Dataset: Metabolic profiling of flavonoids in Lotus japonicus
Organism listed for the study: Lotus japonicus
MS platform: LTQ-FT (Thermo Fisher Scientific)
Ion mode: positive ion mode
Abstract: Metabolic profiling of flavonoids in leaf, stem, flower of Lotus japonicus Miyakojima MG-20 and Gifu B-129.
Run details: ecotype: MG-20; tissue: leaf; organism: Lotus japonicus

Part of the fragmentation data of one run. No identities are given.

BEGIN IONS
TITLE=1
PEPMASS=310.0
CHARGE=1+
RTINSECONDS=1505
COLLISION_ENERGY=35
174.9 6
176.9 8
201.9 15
202.9 6
203.9 22
209.0 9
224.8 4
243.9 30
245.0 26
246.0 56
246.9 17
266.9 7
267.9 58
268.8 6
280.9 11
281.9 100
282.7 10
282.9 9
END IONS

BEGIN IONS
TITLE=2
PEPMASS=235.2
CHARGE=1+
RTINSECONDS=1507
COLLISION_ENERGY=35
86.0 100
87.0 5
END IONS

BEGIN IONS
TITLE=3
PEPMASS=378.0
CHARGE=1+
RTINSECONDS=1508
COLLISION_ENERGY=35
308.9 12
309.9 100
310.8 9
END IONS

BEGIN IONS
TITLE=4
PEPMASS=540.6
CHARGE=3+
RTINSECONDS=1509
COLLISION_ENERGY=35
491.2 17
491.5 15
491.9 7
497.5 4
509.4 11
509.6 12
509.9 11
510.1 11
525.4 12
525.6 9
679.8 8
680.3 6
736.2 96
736.8 100
737.2 46
737.8 11
END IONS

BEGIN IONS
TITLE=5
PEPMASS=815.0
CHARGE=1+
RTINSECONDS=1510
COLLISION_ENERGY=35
241.7 6
242.0 7
243.9 6
343.9 17
345.9 16
347.8 4
437.9 81
438.8 14
439.9 100
440.9 9
441.8 26
455.3 5
455.6 4
531.9 12
533.9 15
619.1 5
619.4 5
683.3 4
717.5 4
737.8 5
738.2 7
738.7 5
779.1 6
797.0 5
798.2 4
END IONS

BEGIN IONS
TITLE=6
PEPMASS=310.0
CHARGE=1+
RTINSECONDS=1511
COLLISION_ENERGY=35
176.9 6
201.9 13
202.9 4
203.9 25
208.0 6
209.0 9
210.0 6
211.0 4
244.0 29
245.0 23
246.0 66
246.9 14
266.9 7
267.9 68
268.9 6
280.9 14
281.9 100
282.9 11
END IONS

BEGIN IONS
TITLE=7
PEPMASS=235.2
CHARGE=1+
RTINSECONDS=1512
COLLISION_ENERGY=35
85.9 100
87.0 6
END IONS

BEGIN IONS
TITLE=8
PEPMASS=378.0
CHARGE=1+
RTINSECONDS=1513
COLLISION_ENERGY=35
307.9 5
309.0 16
309.9 100
310.9 13
END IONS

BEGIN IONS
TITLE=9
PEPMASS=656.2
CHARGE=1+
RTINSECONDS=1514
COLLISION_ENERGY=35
209.0 15
271.0 8
283.1 39
300.9 100
441.1 9
458.5 27
458.8 52
476.7 69
477.5 5
495.1 7
610.6 6
610.9 7
612.9 4
621.2 4
624.7 4
636.9 6
645.0 5
END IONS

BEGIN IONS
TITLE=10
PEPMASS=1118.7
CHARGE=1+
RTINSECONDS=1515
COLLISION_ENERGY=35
433.0 18
641.0 22
735.5 24
801.7 22
810.8 20
823.2 20
832.9 23
852.0 23
881.6 34
923.8 29
957.7 46
969.9 25
1004.5 31
1020.5 26
1042.5 30
1046.3 26
1052.8 25
1069.9 33
1080.7 36
1082.2 30
1083.0 36
1091.6 22
1098.3 26
1098.7 23
1100.5 69
1101.2 96
1101.4 100
1101.8 32
END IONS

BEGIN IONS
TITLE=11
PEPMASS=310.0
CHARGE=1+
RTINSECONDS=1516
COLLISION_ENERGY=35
174.8 5
176.8 7
201.9 10
202.9 8
203.8 22
208.1 7
209.0 8
210.0 6
211.0 4
239.9 4
243.9 29
245.0 19
246.0 71
246.9 13
266.9 9
267.9 67
268.8 6
280.9 13
281.9 100
282.8 10
283.0 9
END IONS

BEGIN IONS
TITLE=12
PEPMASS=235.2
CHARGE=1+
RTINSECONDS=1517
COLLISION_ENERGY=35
85.9 100
87.0 5
END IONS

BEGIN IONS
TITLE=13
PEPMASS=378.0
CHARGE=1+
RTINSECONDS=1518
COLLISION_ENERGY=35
307.8 4
308.0 5
308.9 13
309.9 100
310.9 11
END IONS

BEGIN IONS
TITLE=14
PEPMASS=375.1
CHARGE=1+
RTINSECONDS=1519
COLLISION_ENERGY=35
126.9 45
307.8 100
END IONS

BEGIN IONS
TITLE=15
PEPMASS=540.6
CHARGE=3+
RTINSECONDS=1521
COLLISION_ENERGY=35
491.2 15
491.6 11
497.6 8
509.2 4
509.5 10
509.9 13
525.6 11
582.6 5
583.1 5
679.7 6
736.2 100
736.8 87
737.3 39
END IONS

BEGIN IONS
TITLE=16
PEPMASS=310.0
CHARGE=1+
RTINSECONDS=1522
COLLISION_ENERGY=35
175.0 4
176.9 9
201.9 12
202.9 5
203.9 25
208.0 5
209.0 13
210.0 6
239.9 6
243.9 34
245.0 22
246.0 59
246.9 16
247.1 15
266.9 8
267.9 61
268.9 7
281.0 10
281.9 100
282.9 15
END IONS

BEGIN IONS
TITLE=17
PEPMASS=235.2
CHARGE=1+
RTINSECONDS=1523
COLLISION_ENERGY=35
86.0 100
87.0 7
END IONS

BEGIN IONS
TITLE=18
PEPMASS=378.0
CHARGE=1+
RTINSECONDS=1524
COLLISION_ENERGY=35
307.9 5
308.9 12
309.9 100
310.9 12
END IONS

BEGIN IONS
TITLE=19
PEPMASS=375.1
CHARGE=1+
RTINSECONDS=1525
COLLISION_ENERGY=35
126.9 100
127.9 5
307.9 85
END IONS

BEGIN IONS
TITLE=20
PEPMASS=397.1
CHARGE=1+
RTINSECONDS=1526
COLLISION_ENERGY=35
148.9 6
226.9 6
271.0 13
311.0 14
353.0 100
354.0 22
END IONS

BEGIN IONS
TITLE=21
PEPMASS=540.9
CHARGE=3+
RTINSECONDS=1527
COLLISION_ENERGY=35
491.1 16
491.5 15
492.1 5
497.7 5
509.4 14
509.8 11
510.5 6
510.6 4
525.4 12
526.2 5
582.6 5
736.4 100
737.3 32
737.8 10
END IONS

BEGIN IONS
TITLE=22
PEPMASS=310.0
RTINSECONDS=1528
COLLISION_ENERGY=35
176.9 11
201.9 17
203.0 7
203.9 23
207.9 4
208.9 9
209.9 6
211.1 6
225.0 5
243.9 35
244.9 21
246.0 74
247.0 18
266.9 10
267.9 74
268.8 11
280.9 11
281.9 100
282.9 15
END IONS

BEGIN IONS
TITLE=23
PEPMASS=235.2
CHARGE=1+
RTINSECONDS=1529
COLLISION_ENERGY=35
85.9 100
86.9 6
END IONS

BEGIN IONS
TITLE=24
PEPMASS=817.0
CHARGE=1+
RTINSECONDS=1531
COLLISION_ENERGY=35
242.0 5
343.9 9
345.9 17
347.8 7
437.9 40
439.0 7
439.9 100
440.9 14
441.8 43
442.8 5
457.5 5
533.9 13
535.9 6
618.9 4
619.1 4
END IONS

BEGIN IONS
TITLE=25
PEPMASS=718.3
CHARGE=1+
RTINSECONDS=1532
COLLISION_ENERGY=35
217.0 5
251.0 5
279.1 11
280.1 5
291.1 12
311.1 55
312.2 6
323.1 63
324.0 11
341.0 96
342.0 9
358.7 21
359.7 5
502.9 5
503.1 4
520.8 100
521.9 16
543.8 4
END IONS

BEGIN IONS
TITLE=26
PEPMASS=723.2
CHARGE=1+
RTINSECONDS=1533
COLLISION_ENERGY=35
381.1 15
382.0 5
383.1 11
543.2 49
544.2 15
545.2 100
546.2 25
547.1 5
561.1 28
562.0 6
END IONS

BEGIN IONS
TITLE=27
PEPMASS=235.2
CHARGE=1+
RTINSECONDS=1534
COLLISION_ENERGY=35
86.0 100
87.0 6
END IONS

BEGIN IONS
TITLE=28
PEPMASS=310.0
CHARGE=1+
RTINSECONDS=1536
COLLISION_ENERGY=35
174.9 5
176.9 7
201.9 16
202.9 5
203.9 36
208.0 6
209.1 12
210.0 6
244.0 39
245.0 23
246.0 77
246.9 25
266.8 9
267.8 73
268.8 11
279.0 6
281.0 15
282.0 100
283.0 17
END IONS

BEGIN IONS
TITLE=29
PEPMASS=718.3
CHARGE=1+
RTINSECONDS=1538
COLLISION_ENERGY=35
217.0 5
251.0 6
278.8 6
279.1 5
290.9 9
291.2 6
310.5 5
311.1 68
311.8 6
312.1 5
323.0 65
324.1 6
341.0 99
341.9 6
342.1 7
358.3 8
358.6 15
358.9 17
503.1 9
520.0 6
520.8 100
521.6 12
521.9 13
541.7 5
541.8 5
641.2 5
684.4 5
698.8 5
END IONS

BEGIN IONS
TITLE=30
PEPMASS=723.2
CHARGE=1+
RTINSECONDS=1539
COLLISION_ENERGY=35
381.1 19
383.1 18
543.1 54
544.0 13
544.2 12
545.1 100
546.1 29
547.2 7
561.1 34
562.1 9
END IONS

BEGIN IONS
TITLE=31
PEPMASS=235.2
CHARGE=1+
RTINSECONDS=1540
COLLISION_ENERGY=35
86.0 100
87.0 7
END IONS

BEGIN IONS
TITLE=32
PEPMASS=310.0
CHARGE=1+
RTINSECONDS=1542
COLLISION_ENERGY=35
147.0 6
174.9 6
176.9 11
201.9 12
204.0 26
207.9 6
208.9 8
243.9 32
245.0 20
246.0 62
247.0 16
265.8 5
266.9 9
267.8 60
269.0 6
281.0 10
281.9 100
282.9 10
END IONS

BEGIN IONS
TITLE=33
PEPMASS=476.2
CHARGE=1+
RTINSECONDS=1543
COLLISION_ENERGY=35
146.9 100
261.0 5
278.9 24
296.7 91
389.9 5
433.3 4
440.5 6
440.8 5
458.4 14
458.8 22
END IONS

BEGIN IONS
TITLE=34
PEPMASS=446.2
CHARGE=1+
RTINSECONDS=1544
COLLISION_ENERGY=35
210.0 4
247.0 4
267.0 9
313.0 48
313.8 5
314.1 6
331.0 46
332.0 9
349.0 100
350.0 14
428.9 7
END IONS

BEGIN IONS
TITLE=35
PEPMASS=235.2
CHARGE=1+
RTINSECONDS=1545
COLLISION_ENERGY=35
85.9 100
87.0 6
END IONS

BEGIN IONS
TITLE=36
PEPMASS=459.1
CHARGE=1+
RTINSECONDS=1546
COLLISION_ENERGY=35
146.9 41
291.0 8
308.8 100
440.8 4
441.0 5
END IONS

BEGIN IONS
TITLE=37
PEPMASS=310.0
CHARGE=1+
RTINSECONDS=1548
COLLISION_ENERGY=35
146.9 17
176.9 8
201.9 11
203.8 18
208.0 4
209.0 7
209.9 6
210.9 4
243.9 33
244.9 16
245.9 60
246.9 15
266.9 7
267.8 56
281.0 14
281.9 100
282.9 10
291.0 5
END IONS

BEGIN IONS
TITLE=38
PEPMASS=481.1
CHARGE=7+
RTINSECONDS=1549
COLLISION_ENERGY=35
173.0 10
319.0 8
331.0 6
349.1 53
350.1 7
419.1 4
438.9 14
439.9 100
440.9 20
457.3 7
463.0 29
464.0 10
END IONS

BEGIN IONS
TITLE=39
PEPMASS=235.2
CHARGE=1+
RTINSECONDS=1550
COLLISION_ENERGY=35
85.9 100
86.9 6
END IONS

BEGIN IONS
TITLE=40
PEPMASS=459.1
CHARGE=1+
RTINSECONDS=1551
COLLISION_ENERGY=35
147.0 49
291.0 9
308.8 100
329.8 5
330.1 12
440.5 5
440.8 4
441.1 5
END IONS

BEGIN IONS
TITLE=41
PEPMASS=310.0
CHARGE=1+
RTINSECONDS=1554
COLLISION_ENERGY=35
174.9 6
176.9 9
201.9 13
203.9 22
208.0 8
209.0 8
210.0 5
243.9 29
245.0 17
245.9 55
247.0 21
266.8 9
267.8 64
268.8 6
280.9 12
281.9 100
283.0 13
END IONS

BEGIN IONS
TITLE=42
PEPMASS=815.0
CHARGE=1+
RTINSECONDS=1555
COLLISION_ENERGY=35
241.9 7
244.0 4
343.9 17
345.9 15
347.9 6
437.9 100
438.9 15
439.9 99
440.9 17
441.9 22
455.5 7
457.4 5
531.8 9
533.7 13
533.9 12
534.9 5
616.9 4
619.0 5
621.0 5
682.3 6
737.8 6
738.6 4
738.9 5
END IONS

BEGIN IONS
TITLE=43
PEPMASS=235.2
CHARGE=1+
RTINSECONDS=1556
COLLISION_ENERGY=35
86.0 100
86.9 5
END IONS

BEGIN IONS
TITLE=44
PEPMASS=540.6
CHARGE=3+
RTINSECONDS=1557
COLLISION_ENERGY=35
491.1 19
491.3 18
491.6 8
497.6 6
509.5 12
509.8 11
510.3 4
525.1 4
525.3 14
525.8 5
582.4 6
679.7 5
680.2 6
736.2 100
736.8 87
737.2 32
737.7 12
END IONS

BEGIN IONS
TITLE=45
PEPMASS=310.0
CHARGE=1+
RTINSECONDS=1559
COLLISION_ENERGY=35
174.9 5
176.9 7
201.9 11
203.0 5
203.9 24
208.0 6
209.0 8
210.1 4
211.0 6
244.0 28
245.0 18
246.0 70
247.0 13
266.9 8
267.9 62
268.9 6
281.0 17
281.9 100
282.9 12
END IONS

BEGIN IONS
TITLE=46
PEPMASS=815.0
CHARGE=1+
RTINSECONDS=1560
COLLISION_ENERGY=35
242.0 11
243.9 5
341.9 5
343.9 12
346.0 16
437.9 83
438.9 13
439.9 100
440.8 15
441.9 28
455.7 5
457.2 6
457.4 6
457.8 5
532.0 8
534.0 17
535.9 5
617.0 8
619.0 5
619.2 4
682.3 8
683.1 6
778.3 6
795.4 4
804.1 4
END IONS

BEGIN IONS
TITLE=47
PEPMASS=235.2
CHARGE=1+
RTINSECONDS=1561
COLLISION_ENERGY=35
85.9 100
87.0 6
END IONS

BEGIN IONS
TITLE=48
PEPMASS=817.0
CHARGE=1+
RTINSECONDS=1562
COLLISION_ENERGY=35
242.0 7
243.8 4
343.9 8
345.9 16
347.8 6
437.9 48
438.8 9
439.9 100
440.9 15
441.8 36
443.9 6
457.5 8
457.7 4
531.9 6
533.9 12
534.9 4
535.9 6
618.8 6
619.0 8
786.4 4
END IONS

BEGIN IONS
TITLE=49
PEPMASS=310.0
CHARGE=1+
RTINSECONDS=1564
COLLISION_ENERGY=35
174.7 4
174.9 4
176.9 10
201.8 12
202.9 6
203.9 22
208.0 5
209.0 7
244.0 29
244.9 22
245.9 58
246.9 20
266.8 7
267.8 55
268.9 7
281.0 11
281.9 100
282.9 9
END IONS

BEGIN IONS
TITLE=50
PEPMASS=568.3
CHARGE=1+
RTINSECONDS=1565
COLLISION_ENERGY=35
173.1 22
175.1 58
191.1 33
193.0 5
209.0 73
227.0 100
325.1 6
370.8 11
388.7 22
482.9 4
522.8 8
523.0 10
535.3 4
541.1 30
546.4 4
547.2 5
549.0 6
549.8 5
550.0 6
550.3 4
550.6 4
561.3 7
END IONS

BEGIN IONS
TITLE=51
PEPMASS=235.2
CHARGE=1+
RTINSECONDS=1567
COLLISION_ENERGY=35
85.9 100
86.9 5
END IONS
